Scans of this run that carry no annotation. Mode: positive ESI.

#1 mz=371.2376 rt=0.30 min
84.0775[67], 118.0869[609], 129.1012[81], 146.0204[52], 162.0457[66], 167.1156[157], 169.0600[57], 173.0874[78], 174.0093[109], 181.1021[70], 191.0739[131], 192.0241[121], 194.0193[60], 194.1285[157], 195.1139[999], 196.1158[94], 203.0972[71], 224.0607[63], 227.0985[54], 231.1262[62], 235.1149[63], 241.1083[65], 254.1596[754], 255.1584[104], 256.1640[75], 294.1467[51], 315.6576[54], 324.3378[53]

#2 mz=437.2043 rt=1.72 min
49.9000[168], 116.0764[168], 120.0835[145], 127.0884[126], 130.0486[339], 131.0541[121], 136.0753[396], 137.0775[153], 147.0789[739], 158.0917[124], 169.1329[333], 188.1072[161], 192.9005[124], 197.1295[124], 212.9466[132], 226.1260[285], 227.1033[352], 234.1202[128], 235.1433[126], 244.1312[999], 245.1322[316], 251.1107[132], 252.0756[159], 256.9150[132], 266.1153[126], 271.0444[159], 273.1266[195], 294.1722[159]

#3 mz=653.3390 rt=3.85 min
136.0750[69], 147.0763[64], 160.0320[52], 169.1322[72], 178.0853[240], 198.1202[55], 201.1209[93], 211.1431[81], 229.1537[999], 230.1143[53], 230.1573[101], 235.1425[165], 244.1301[130], 245.1233[72], 263.1307[109], 277.1516[102], 278.1536[100], 280.1187[91], 298.1295[160], 305.1488[121], 310.2149[68], 313.1501[60], 331.1508[56], 350.8405[56], 361.1749[76], 379.1825[64], 397.1972[72], 402.2188[52]

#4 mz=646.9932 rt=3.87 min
183.1542[180], 226.1275[253], 230.1102[478], 245.1405[182], 266.1225[223], 314.1322[305], 323.1693[355], 324.1693[262], 331.1573[432], 337.2205[166], 377.1812[331], 405.7011[225], 419.7196[305], 420.2145[257], 428.2139[999], 428.2616[173], 429.2191[368], 462.2848[175], 464.2401[201], 487.5655[184], 505.5855[175], 527.2693[169], 567.3016[285], 575.2859[186], 616.8314[195], 617.3228[236], 628.2748[221], 645.3473[192]

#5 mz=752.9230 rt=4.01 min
215.1393[999], 226.1186[210], 229.1544[442], 230.1147[315], 316.1871[280], 340.1694[114], 344.1813[447], 360.1795[132], 376.2140[125], 426.2281[160], 453.2473[249], 530.2958[522], 531.3141[404], 569.2457[110], 588.2975[420], 635.3519[217], 636.3453[160], 638.3466[390], 639.3550[163], 651.2695[131], 653.3568[790], 654.3611[487], 712.3257[113], 744.9224[118], 748.3384[117], 749.3446[629], 750.3382[462], 751.3469[393]

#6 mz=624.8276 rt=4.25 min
116.0710[417], 133.0619[282], 155.1211[227], 170.1532[224], 173.0594[234], 201.1262[503], 210.1127[258], 211.1438[231], 217.0815[417], 229.1166[469], 326.2102[403], 344.1457[269], 381.0981[245], 400.1548[231], 407.2699[224], 413.2669[238], 457.2264[224], 458.8336[224], 461.2767[314], 467.1961[248], 476.2067[224], 477.8001[338], 539.7119[227], 563.3098[224], 621.3340[331], 621.9404[262], 622.0298[999], 622.8430[265]

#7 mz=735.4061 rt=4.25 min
103.0358[195], 111.0642[205], 120.1399[185], 128.0982[185], 136.0749[373], 185.1652[198], 213.1596[418], 217.1336[660], 245.1288[796], 261.1236[237], 263.1362[393], 340.0594[185], 340.1327[297], 350.7549[213], 358.2142[252], 360.1915[999], 361.1917[242], 376.2818[193], 380.2021[349], 388.1895[220], 408.1952[302], 478.2633[210], 523.2561[363], 539.7349[185], 620.3315[309], 641.2241[225], 732.4454[420], 735.4069[265]

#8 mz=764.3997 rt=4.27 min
106.1238[107], 129.0974[98], 147.0782[245], 227.1016[114], 229.1534[194], 230.1121[142], 244.1280[999], 244.1740[84], 261.1559[160], 273.1198[90], 287.1496[91], 317.1337[87], 361.1931[84], 414.1836[94], 441.2406[98], 450.2431[84], 464.2750[91], 522.6417[95], 580.1747[88], 584.3721[85], 642.8315[98], 656.3240[241], 657.3253[111], 693.3656[90], 693.7975[91], 705.7821[92], 762.4068[85], 762.4492[128]

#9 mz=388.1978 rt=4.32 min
98.9736[165], 99.0970[209], 119.0530[194], 130.0251[171], 133.0827[182], 136.0737[185], 149.0225[519], 171.1506[188], 175.1791[217], 179.1305[223], 194.8684[209], 198.1204[284], 200.7931[232], 205.1291[999], 249.1110[188], 249.9997[174], 266.0891[182], 291.1113[310], 312.2110[194], 314.1036[194], 330.6603[191], 332.1767[168], 341.1765[188], 342.1746[177], 344.1337[177], 358.4178[188], 360.6682[174], 368.6720[174]

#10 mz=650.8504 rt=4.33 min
136.0753[43], 169.0895[34], 173.1295[60], 183.1528[38], 201.1236[194], 202.1309[34], 213.0865[96], 230.1140[999], 231.1158[146], 232.1138[32], 245.1329[36], 255.1719[39], 263.1401[30], 293.0958[30], 300.1936[218], 337.2238[51], 342.1750[32], 365.2199[148], 386.7117[28], 399.2000[52], 435.2643[33], 445.2500[59], 463.2570[68], 464.2505[28], 594.3250[112], 595.3318[27], 609.3365[127], 610.3410[55]

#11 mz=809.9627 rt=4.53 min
89.0624[64], 211.1429[70], 244.1285[59], 278.1893[71], 300.2274[75], 308.1392[71], 315.1508[68], 354.1701[79], 357.1806[67], 360.1896[999], 361.1928[295], 409.1861[73], 437.1703[74], 459.2630[102], 481.7629[59], 517.7088[64], 517.7993[73], 554.7137[84], 557.9256[59], 565.8373[87], 580.8357[65], 599.3983[62], 602.3270[68], 628.2227[65], 698.8018[70], 726.2078[67], 733.6840[60], 779.0237[60]

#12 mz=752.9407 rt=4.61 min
94.0280[141], 121.0873[176], 229.1516[193], 230.1156[159], 234.1225[132], 241.1739[126], 244.1261[154], 263.1393[117], 274.1617[139], 282.1150[115], 318.1039[137], 360.1920[999], 361.1909[426], 367.2016[115], 414.8101[122], 438.5380[150], 439.2085[117], 445.2492[143], 449.2642[119], 524.3281[119], 543.1620[143], 573.8560[117], 574.8469[122], 607.9299[130], 610.7319[117], 619.1715[187], 627.2358[141], 751.3167[150]

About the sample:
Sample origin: Pseudomonas aeruginosa
MS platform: maXis
Preparation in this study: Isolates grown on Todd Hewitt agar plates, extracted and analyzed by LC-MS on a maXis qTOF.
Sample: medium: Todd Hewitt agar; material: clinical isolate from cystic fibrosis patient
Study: CF Strains Todd Hewitt Agar
Keywords: Cystic fibrosis, bacterial isolates
